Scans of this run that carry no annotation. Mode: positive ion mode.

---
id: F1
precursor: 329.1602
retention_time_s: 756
mz_array: [158.9674, 255.1323, 258.8836, 263.8927, 281.9020, 283.1533, 286.9091, 286.9854, 327.2391, 329.1618]
intensity_array: [1100, 929, 1125, 3130, 1247, 734, 1247, 734, 856, 9999]

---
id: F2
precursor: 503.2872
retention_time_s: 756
mz_array: [159.1172, 225.0008, 290.1941, 295.9814, 350.9492, 362.9348, 457.2739, 501.3304, 501.3732, 501.4916]
intensity_array: [3975, 4359, 4232, 3975, 4102, 4232, 9999, 8463, 4102, 4359]

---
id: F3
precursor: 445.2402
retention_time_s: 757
mz_array: [90.9750, 123.0072, 223.8754, 265.0143, 327.0975, 331.9100, 401.9243, 420.9646, 443.3395, 445.2408]
intensity_array: [699, 554, 554, 651, 771, 626, 747, 530, 3518, 9999]

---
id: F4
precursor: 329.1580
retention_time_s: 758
mz_array: [90.9762, 261.8920, 263.0207, 263.8917, 279.8919, 280.9225, 281.8970, 286.9085, 305.9836, 329.1567]
intensity_array: [1025, 1060, 1095, 2297, 1307, 1201, 2156, 1695, 1236, 9999]

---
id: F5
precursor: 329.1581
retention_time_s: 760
mz_array: [90.9731, 162.0453, 184.9510, 230.8928, 233.8663, 242.1327, 263.8948, 282.9012, 327.2789, 329.1587]
intensity_array: [980, 845, 1149, 777, 980, 1182, 1520, 1554, 1351, 9999]

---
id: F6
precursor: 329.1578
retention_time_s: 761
mz_array: [230.8941, 253.9156, 262.8952, 269.1163, 280.9058, 281.9028, 283.1812, 297.2007, 327.2754, 329.1590]
intensity_array: [1242, 1078, 1471, 882, 1177, 2190, 1274, 1078, 1045, 9999]

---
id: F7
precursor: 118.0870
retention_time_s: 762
mz_array: [94.9419, 118.0873]
intensity_array: [1075, 9999]

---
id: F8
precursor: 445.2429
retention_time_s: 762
mz_array: [118.9745, 234.9233, 260.0578, 286.1407, 309.0307, 399.2321, 442.3864, 443.2852, 443.3371, 445.2404]
intensity_array: [579, 475, 496, 475, 599, 1053, 496, 1736, 1817, 9999]

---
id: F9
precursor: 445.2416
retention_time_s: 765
mz_array: [156.1405, 190.1546, 222.9690, 269.1001, 323.0488, 385.1708, 399.2429, 424.7390, 443.3305, 445.2416]
intensity_array: [458, 458, 542, 458, 475, 593, 1898, 508, 1474, 9999]

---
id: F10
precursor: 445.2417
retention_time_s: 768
mz_array: [90.9776, 216.9320, 253.9700, 267.2771, 292.2714, 341.1411, 399.2362, 443.2979, 443.3320, 445.2419]
intensity_array: [468, 780, 624, 507, 468, 526, 1832, 1072, 1695, 9999]

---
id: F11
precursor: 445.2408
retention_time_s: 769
mz_array: [177.0222, 193.0344, 206.8969, 211.0626, 399.2226, 400.2442, 405.0977, 425.1134, 443.3328, 445.2421]
intensity_array: [548, 525, 502, 776, 1210, 525, 571, 548, 2282, 9999]

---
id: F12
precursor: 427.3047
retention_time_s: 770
mz_array: [90.9754, 115.9629, 155.0051, 186.0401, 190.8859, 205.0174, 233.0938, 259.8903, 425.1999, 427.2993]
intensity_array: [733, 1114, 821, 968, 879, 850, 968, 939, 1319, 9999]

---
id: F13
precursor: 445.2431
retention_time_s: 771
mz_array: [239.9832, 315.0027, 341.1898, 372.2571, 399.2238, 419.9837, 443.1863, 443.2967, 443.3288, 445.2409]
intensity_array: [644, 543, 604, 543, 583, 563, 543, 1207, 1066, 9999]

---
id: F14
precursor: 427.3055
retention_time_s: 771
mz_array: [79.0554, 90.9773, 211.0812, 226.9542, 231.0713, 358.1956, 425.2945, 425.3284, 425.3543, 427.3032]
intensity_array: [552, 1975, 552, 594, 637, 573, 1125, 658, 998, 9999]

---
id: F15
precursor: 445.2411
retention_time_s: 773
mz_array: [184.9013, 216.9214, 265.2415, 292.0974, 331.0918, 341.1871, 399.2453, 403.2263, 443.3279, 445.2395]
intensity_array: [676, 635, 615, 820, 881, 738, 1045, 655, 1598, 9999]

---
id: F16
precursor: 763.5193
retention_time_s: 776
mz_array: [101.0713, 102.0733, 102.1267, 125.0003, 184.0747, 185.0781, 760.5858, 761.5907, 763.5167]
intensity_array: [6420, 242, 104, 204, 9999, 565, 2719, 1500, 355]

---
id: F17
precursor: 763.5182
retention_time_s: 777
mz_array: [101.0714, 102.0727, 125.0005, 184.0748, 185.0778, 186.0797, 760.5863, 761.5903, 763.5190]
intensity_array: [7094, 370, 449, 9999, 630, 149, 3515, 1345, 539]

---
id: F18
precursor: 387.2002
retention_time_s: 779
mz_array: [80.9495, 90.9764, 160.0367, 169.0704, 341.2005, 342.2008, 385.2219, 385.2565, 385.2960, 387.2010]
intensity_array: [985, 581, 555, 783, 1363, 757, 1413, 3989, 1413, 9999]

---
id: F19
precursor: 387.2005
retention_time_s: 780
mz_array: [111.0798, 140.0489, 177.0938, 252.0803, 340.8030, 341.1889, 354.9787, 385.2549, 385.3257, 387.2007]
intensity_array: [373, 308, 680, 616, 324, 1345, 324, 3662, 972, 9999]

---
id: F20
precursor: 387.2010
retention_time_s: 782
mz_array: [80.9437, 225.0501, 283.1567, 328.0472, 341.1941, 368.2135, 385.1854, 385.2566, 385.2939, 387.2003]
intensity_array: [478, 457, 540, 707, 810, 686, 437, 2661, 1621, 9999]

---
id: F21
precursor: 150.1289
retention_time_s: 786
mz_array: [82.9474, 123.0477, 133.9739, 134.0906, 135.1056, 150.1302]
intensity_array: [284, 426, 312, 256, 654, 9999]

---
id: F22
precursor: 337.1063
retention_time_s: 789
mz_array: [135.0056, 209.0686, 228.1077, 260.1090, 267.1566, 279.1279, 292.9933, 317.0030, 335.2249, 337.1099]
intensity_array: [1946, 1006, 973, 1308, 1040, 638, 1174, 906, 1074, 9999]

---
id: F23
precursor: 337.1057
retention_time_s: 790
mz_array: [104.9942, 135.0016, 157.1234, 162.9976, 233.0854, 239.1262, 276.1687, 298.1571, 335.2322, 337.1030]
intensity_array: [984, 1598, 1311, 901, 820, 820, 901, 820, 3647, 9999]

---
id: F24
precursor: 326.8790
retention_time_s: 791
mz_array: [90.9768, 115.9647, 158.9630, 230.8753, 258.8849, 261.8974, 262.9029, 279.9064, 281.9002, 284.9153]
intensity_array: [9999, 2422, 3850, 2671, 2236, 3974, 2112, 2236, 2361, 5029]

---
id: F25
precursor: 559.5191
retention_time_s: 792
mz_array: [87.0436, 177.1305, 285.7953, 352.7904, 394.8942, 488.9400, 515.3158, 556.3292, 557.3896, 559.5171]
intensity_array: [128, 70, 81, 73, 92, 73, 84, 132, 123, 9999]

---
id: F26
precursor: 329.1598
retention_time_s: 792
mz_array: [90.9750, 101.0678, 158.9650, 187.0274, 207.1281, 263.8878, 280.3067, 286.8986, 287.3175, 329.1608]
intensity_array: [1765, 817, 1568, 915, 784, 1209, 1078, 1078, 948, 9999]

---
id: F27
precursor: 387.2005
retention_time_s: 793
mz_array: [82.9393, 186.9014, 195.0518, 253.9019, 278.0213, 340.1812, 341.1858, 385.2516, 385.2873, 387.2022]
intensity_array: [547, 401, 455, 437, 437, 437, 1166, 3188, 2495, 9999]

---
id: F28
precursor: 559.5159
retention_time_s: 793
mz_array: [218.9176, 269.1145, 344.7852, 364.1921, 513.3641, 515.0138, 515.3214, 556.3734, 557.4885, 559.5184]
intensity_array: [94, 85, 88, 96, 102, 107, 184, 110, 135, 9999]

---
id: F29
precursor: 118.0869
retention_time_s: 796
mz_array: [80.9390, 94.9395, 118.0890]
intensity_array: [1188, 575, 9999]

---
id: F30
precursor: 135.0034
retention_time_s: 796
mz_array: [115.9650, 124.9682, 135.0054]
intensity_array: [2585, 973, 9999]

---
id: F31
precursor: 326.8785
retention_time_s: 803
mz_array: [90.9787, 158.9653, 179.0378, 230.8829, 233.9076, 251.9125, 261.8968, 263.8670, 279.9087, 286.9135]
intensity_array: [6088, 4189, 1955, 2123, 1955, 2012, 9999, 1899, 5698, 1899]

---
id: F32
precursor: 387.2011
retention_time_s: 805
mz_array: [90.9787, 115.9622, 184.8940, 283.1532, 341.2020, 346.9954, 366.9959, 385.2058, 385.2584, 387.1998]
intensity_array: [575, 575, 695, 575, 1290, 615, 536, 893, 4741, 9999]

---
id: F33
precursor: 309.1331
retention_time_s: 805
mz_array: [80.9466, 97.1034, 167.1853, 174.1237, 221.0263, 237.0004, 242.1050, 243.9225, 265.2628, 309.1320]
intensity_array: [968, 1653, 927, 1008, 1169, 1411, 1008, 1290, 1089, 9999]

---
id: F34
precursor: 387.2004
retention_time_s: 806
mz_array: [107.9680, 109.0640, 244.2684, 283.1508, 341.1918, 366.8531, 385.2144, 385.2572, 385.2949, 387.2029]
intensity_array: [1091, 1003, 885, 914, 2065, 856, 2654, 4160, 3776, 9999]

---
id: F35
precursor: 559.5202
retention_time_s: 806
mz_array: [134.0216, 139.0736, 242.2824, 245.0257, 406.7777, 515.3140, 556.3919, 556.7457, 557.3617, 559.5185]
intensity_array: [131, 104, 138, 116, 127, 242, 127, 123, 328, 9999]

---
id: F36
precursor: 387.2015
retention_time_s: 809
mz_array: [80.9470, 95.0752, 101.0713, 216.9239, 272.9042, 323.9144, 369.2477, 385.2220, 385.2595, 387.1999]
intensity_array: [886, 699, 723, 792, 676, 676, 699, 979, 4545, 9999]

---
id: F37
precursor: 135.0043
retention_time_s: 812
mz_array: [90.7583, 102.5109, 135.0035]
intensity_array: [1666, 918, 9999]

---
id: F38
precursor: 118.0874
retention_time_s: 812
mz_array: [116.9757, 117.0766, 117.9815, 118.0616, 118.0867]
intensity_array: [1128, 1006, 4938, 701, 9999]

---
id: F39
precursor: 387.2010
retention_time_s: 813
mz_array: [101.0570, 301.7872, 309.7404, 312.3355, 341.1877, 343.0062, 384.3166, 385.2604, 385.2935, 387.2036]
intensity_array: [384, 497, 481, 769, 641, 449, 705, 2756, 2964, 9999]

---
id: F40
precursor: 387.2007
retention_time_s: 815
mz_array: [90.9763, 101.0732, 216.9225, 233.1870, 323.1976, 341.2010, 348.0217, 385.2186, 385.2592, 387.1992]
intensity_array: [737, 522, 461, 399, 476, 507, 538, 492, 4116, 9999]

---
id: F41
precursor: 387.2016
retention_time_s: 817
mz_array: [87.0449, 129.0436, 143.9734, 216.9266, 239.0016, 263.0829, 341.1932, 380.9844, 385.2557, 387.1991]
intensity_array: [460, 749, 460, 579, 562, 460, 1141, 443, 3508, 9999]

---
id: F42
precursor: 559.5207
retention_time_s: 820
mz_array: [115.0781, 135.0013, 145.0924, 197.1270, 359.8209, 556.3628, 556.4072, 557.1336, 557.5009, 559.5193]
intensity_array: [217, 258, 276, 241, 170, 370, 399, 235, 194, 9999]

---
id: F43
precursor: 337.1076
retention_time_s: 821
mz_array: [79.0536, 187.1166, 188.9798, 190.9048, 200.9543, 204.1452, 257.1063, 335.1883, 335.2170, 337.1087]
intensity_array: [1377, 787, 1279, 820, 688, 688, 721, 1082, 1213, 9999]

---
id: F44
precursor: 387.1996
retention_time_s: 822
mz_array: [80.9517, 90.9773, 186.1931, 216.9219, 218.9216, 329.1622, 341.1949, 385.2570, 385.2993, 387.2008]
intensity_array: [568, 369, 353, 784, 645, 476, 937, 4699, 538, 9999]

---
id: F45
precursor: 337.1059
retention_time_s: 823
mz_array: [100.0775, 135.0027, 200.8661, 249.1897, 271.1199, 284.8619, 335.1261, 335.1867, 335.2208, 337.1070]
intensity_array: [776, 2522, 554, 831, 554, 720, 665, 1468, 526, 9999]

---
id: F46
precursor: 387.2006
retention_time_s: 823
mz_array: [90.9769, 136.0082, 173.1224, 190.9062, 282.0482, 327.0522, 341.1977, 365.2660, 385.2579, 387.2038]
intensity_array: [1121, 709, 755, 709, 755, 755, 2106, 1007, 7070, 9999]

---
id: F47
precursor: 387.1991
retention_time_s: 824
mz_array: [206.8976, 216.9152, 263.1811, 319.0005, 341.1907, 362.8711, 384.2604, 384.7179, 385.2753, 387.2012]
intensity_array: [403, 419, 604, 554, 990, 403, 403, 889, 2600, 9999]

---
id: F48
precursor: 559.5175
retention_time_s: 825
mz_array: [87.0440, 88.9291, 226.9539, 269.2681, 388.8896, 515.3111, 556.4125, 556.8946, 557.3653, 559.5187]
intensity_array: [154, 207, 273, 181, 194, 260, 154, 529, 374, 9999]

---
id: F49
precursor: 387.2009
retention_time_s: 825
mz_array: [80.9476, 90.9821, 118.0810, 186.8773, 253.1551, 283.1634, 341.2012, 385.2132, 385.2581, 387.2007]
intensity_array: [943, 454, 539, 522, 539, 438, 808, 488, 5014, 9999]

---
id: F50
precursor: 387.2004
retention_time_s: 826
mz_array: [216.9224, 218.9231, 339.2225, 339.3445, 343.1508, 368.1290, 382.7962, 385.2563, 385.2959, 387.1966]
intensity_array: [980, 1017, 591, 924, 554, 554, 610, 2163, 1220, 9999]

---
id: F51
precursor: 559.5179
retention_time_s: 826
mz_array: [87.0453, 101.0670, 111.1196, 117.9566, 226.9565, 444.9781, 495.1258, 515.3213, 544.5341, 559.5182]
intensity_array: [447, 197, 258, 205, 439, 242, 250, 439, 235, 9999]

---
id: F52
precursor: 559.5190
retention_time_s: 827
mz_array: [83.0866, 87.0422, 226.1197, 226.9536, 293.2079, 434.0678, 537.3047, 556.3901, 557.3906, 559.5208]
intensity_array: [183, 316, 322, 322, 167, 189, 183, 189, 350, 9999]

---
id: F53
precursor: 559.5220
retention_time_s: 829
mz_array: [87.0442, 89.0494, 124.1287, 135.0076, 442.8192, 513.3370, 517.3443, 556.8842, 557.3620, 559.5193]
intensity_array: [200, 216, 157, 216, 178, 157, 194, 265, 205, 9999]

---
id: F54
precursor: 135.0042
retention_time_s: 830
mz_array: [93.0207, 111.0173, 123.9642, 135.0051]
intensity_array: [1233, 1689, 1187, 9999]

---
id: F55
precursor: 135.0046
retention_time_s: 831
mz_array: [114.9623, 115.9645, 135.0041]
intensity_array: [854, 2032, 9999]

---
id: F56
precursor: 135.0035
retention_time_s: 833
mz_array: [115.9627, 117.9608, 135.0036]
intensity_array: [532, 1986, 9999]

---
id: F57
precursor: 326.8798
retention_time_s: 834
mz_array: [87.0422, 90.9784, 158.9648, 190.9035, 228.8912, 233.9044, 260.9494, 279.9074, 283.1518, 286.9806]
intensity_array: [3833, 9999, 8832, 4499, 3000, 4250, 2917, 6830, 3000, 5000]

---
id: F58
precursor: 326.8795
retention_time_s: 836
mz_array: [90.9779, 158.9673, 210.8883, 228.8978, 233.8995, 253.9079, 261.8966, 286.9269, 304.9961, 325.2774]
intensity_array: [3772, 9999, 765, 1081, 976, 1293, 4326, 1108, 844, 1108]

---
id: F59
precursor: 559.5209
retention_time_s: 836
mz_array: [103.0127, 226.9519, 337.2142, 344.0220, 367.1843, 399.2520, 514.4510, 515.3266, 528.2052, 559.5161]
intensity_array: [300, 300, 266, 283, 274, 326, 300, 865, 291, 9999]

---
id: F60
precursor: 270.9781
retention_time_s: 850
mz_array: [135.0034, 136.0643, 187.0880, 191.9033, 201.1187, 214.1676, 226.1349, 228.8849, 252.2387, 269.1145]
intensity_array: [9999, 1120, 905, 991, 905, 1723, 948, 1853, 1207, 1509]

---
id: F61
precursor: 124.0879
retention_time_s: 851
mz_array: [83.0464, 124.0877]
intensity_array: [224, 9999]

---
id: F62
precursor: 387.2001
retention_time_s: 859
mz_array: [162.9953, 216.9231, 218.9219, 270.9819, 303.8331, 326.2709, 341.1860, 343.1966, 385.2598, 387.1985]
intensity_array: [725, 2417, 785, 1088, 846, 1117, 2054, 906, 7343, 9999]

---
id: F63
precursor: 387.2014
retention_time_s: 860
mz_array: [80.9494, 82.9457, 118.0936, 260.9522, 341.1964, 342.1958, 345.0144, 385.2591, 385.2941, 387.1995]
intensity_array: [1398, 581, 671, 581, 1343, 653, 617, 4792, 1252, 9999]

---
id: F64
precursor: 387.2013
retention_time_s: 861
mz_array: [80.9509, 82.9450, 189.0156, 217.0493, 329.9860, 341.1918, 346.9719, 385.2571, 385.2936, 387.1982]
intensity_array: [436, 436, 511, 421, 616, 812, 451, 2225, 1804, 9999]

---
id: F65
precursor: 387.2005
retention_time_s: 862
mz_array: [80.9526, 101.0662, 135.0044, 216.9194, 218.9239, 260.9436, 324.9488, 342.2851, 385.2591, 387.2022]
intensity_array: [565, 508, 527, 753, 527, 1092, 678, 527, 2712, 9999]

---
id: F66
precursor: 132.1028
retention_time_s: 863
mz_array: [79.9984, 86.0961, 109.0208, 111.0265, 121.9615, 123.9659, 132.1044]
intensity_array: [2524, 9999, 3108, 5434, 1844, 1844, 7670]

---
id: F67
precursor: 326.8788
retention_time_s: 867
mz_array: [90.9759, 135.0018, 158.9668, 176.9725, 210.8877, 233.9048, 243.8853, 279.9091, 284.9153, 284.9832]
intensity_array: [9999, 1982, 5126, 1767, 1466, 1422, 2370, 2413, 1379, 1594]

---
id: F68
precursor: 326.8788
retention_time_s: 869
mz_array: [90.9779, 117.0494, 158.9664, 210.9676, 221.8719, 230.8931, 238.8829, 261.8938, 283.1543, 311.8081]
intensity_array: [9667, 1516, 9999, 1516, 1470, 1706, 1422, 3696, 3176, 1848]

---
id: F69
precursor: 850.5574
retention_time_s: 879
mz_array: [146.9821, 184.0764, 226.9575, 599.5080, 723.4996, 724.5052, 782.5680, 783.5759, 795.4991, 850.5561]
intensity_array: [3801, 2292, 1152, 1463, 2430, 1485, 9262, 5473, 1348, 9999]

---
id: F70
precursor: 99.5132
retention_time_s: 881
mz_array: [88.0040, 89.0032, 93.0001, 96.8867, 97.0106, 97.0367, 98.0076]
intensity_array: [4306, 890, 605, 747, 9999, 1174, 1886]

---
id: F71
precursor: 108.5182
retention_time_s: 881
mz_array: [79.9400, 81.0333, 87.0016, 88.0025, 89.0104, 96.0058, 97.0101, 98.0115, 105.0125, 106.0152]
intensity_array: [2890, 1265, 3735, 1988, 2048, 1084, 2590, 5600, 2350, 9999]

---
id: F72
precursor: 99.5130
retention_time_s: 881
mz_array: [84.9479, 87.0047, 88.0060, 89.0041, 89.9503, 92.9634, 94.9437, 96.0111, 97.0097, 98.0093]
intensity_array: [548, 476, 5292, 631, 217, 290, 310, 507, 9999, 962]

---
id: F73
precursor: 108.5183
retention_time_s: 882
mz_array: [78.0018, 82.9959, 87.0056, 88.0027, 95.0112, 96.0091, 97.0109, 98.0145, 105.0093, 106.0155]
intensity_array: [1777, 682, 9999, 1526, 1400, 9530, 2387, 5458, 826, 1507]

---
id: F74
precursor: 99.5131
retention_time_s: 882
mz_array: [74.9354, 78.0003, 78.9950, 87.0044, 88.0067, 89.0019, 96.0097, 97.0104, 97.0316, 98.0088]
intensity_array: [500, 354, 396, 2946, 1542, 406, 3322, 9999, 354, 1448]

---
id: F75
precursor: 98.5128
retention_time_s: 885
mz_array: [79.0004, 86.0050, 87.0046, 88.0045, 88.0223, 94.9429, 94.9936, 95.0099, 96.0102, 97.0098]
intensity_array: [331, 760, 8412, 1345, 948, 353, 452, 882, 9999, 2359]

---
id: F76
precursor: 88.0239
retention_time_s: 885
mz_array: [77.9882, 86.0085]
intensity_array: [3434, 9999]

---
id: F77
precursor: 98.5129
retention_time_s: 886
mz_array: [77.9971, 86.0069, 87.0048, 87.0625, 88.0036, 90.9476, 95.0133, 95.0323, 96.0100, 97.0116]
intensity_array: [168, 507, 7079, 172, 532, 168, 626, 222, 9999, 655]

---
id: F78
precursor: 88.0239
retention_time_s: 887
mz_array: [77.9994, 82.0007, 82.9943, 86.0042]
intensity_array: [6084, 2000, 2781, 9999]

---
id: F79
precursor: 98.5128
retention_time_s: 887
mz_array: [77.9973, 86.0058, 87.0049, 87.0657, 87.1172, 88.0238, 90.9477, 95.0115, 96.0100, 97.0109]
intensity_array: [675, 421, 9999, 138, 172, 138, 632, 890, 9164, 1234]

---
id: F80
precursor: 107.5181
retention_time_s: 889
mz_array: [78.0010, 80.9402, 86.0075, 87.0045, 88.9056, 95.0139, 96.0111, 97.9543, 98.0210, 104.0189]
intensity_array: [2331, 1902, 9999, 9569, 1288, 8588, 4785, 1656, 1472, 7607]

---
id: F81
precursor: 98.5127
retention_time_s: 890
mz_array: [77.9998, 86.0067, 87.0048, 88.0005, 88.9524, 90.9472, 95.0113, 95.0297, 96.0096, 97.0108]
intensity_array: [512, 919, 8442, 171, 309, 534, 614, 145, 9999, 323]

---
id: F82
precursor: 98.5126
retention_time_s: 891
mz_array: [78.0002, 86.0051, 87.0044, 87.0494, 88.9545, 89.9643, 90.9481, 95.0089, 96.0103, 97.0105]
intensity_array: [480, 293, 9940, 177, 199, 167, 855, 375, 9999, 395]

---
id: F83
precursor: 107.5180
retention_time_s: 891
mz_array: [75.0125, 86.0075, 87.0048, 93.0197, 95.0130, 95.0298, 96.0124, 98.0155, 99.0100, 105.0115]
intensity_array: [934, 9999, 2734, 1142, 8061, 1177, 4255, 2180, 1142, 934]

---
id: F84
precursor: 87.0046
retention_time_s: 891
mz_array: [86.0053, 86.0578, 86.0957, 86.9483, 87.0063]
intensity_array: [9999, 1527, 1603, 1297, 8852]

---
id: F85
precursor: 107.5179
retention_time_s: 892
mz_array: [77.0005, 86.0069, 87.0057, 93.0210, 94.0140, 95.0113, 95.0925, 96.0107, 98.0169, 101.9860]
intensity_array: [1172, 9999, 4431, 1172, 989, 5605, 915, 1538, 2234, 1355]

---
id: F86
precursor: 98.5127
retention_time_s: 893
mz_array: [77.9999, 86.0087, 87.0042, 88.0061, 90.0125, 90.9483, 94.0031, 95.0115, 96.0099, 97.0112]
intensity_array: [359, 514, 9818, 212, 223, 1017, 132, 488, 9999, 768]

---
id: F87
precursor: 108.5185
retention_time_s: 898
mz_array: [77.9995, 83.0000, 86.0065, 87.0053, 88.0057, 90.9462, 96.0105, 98.0141, 99.9496, 105.0160]
intensity_array: [800, 443, 746, 9999, 367, 1481, 3352, 605, 3730, 465]

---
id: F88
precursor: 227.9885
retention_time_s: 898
mz_array: [113.9635, 114.9735, 118.9401, 136.9576, 145.9352, 161.9713, 163.9398, 181.9516, 186.9572, 204.9655]
intensity_array: [2024, 2712, 2590, 1863, 1863, 2307, 2873, 9999, 3806, 3562]

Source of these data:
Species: Mus musculus
Acquired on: maXis
Material: fetal brain
Treatment: saline, Streptococcus
Study: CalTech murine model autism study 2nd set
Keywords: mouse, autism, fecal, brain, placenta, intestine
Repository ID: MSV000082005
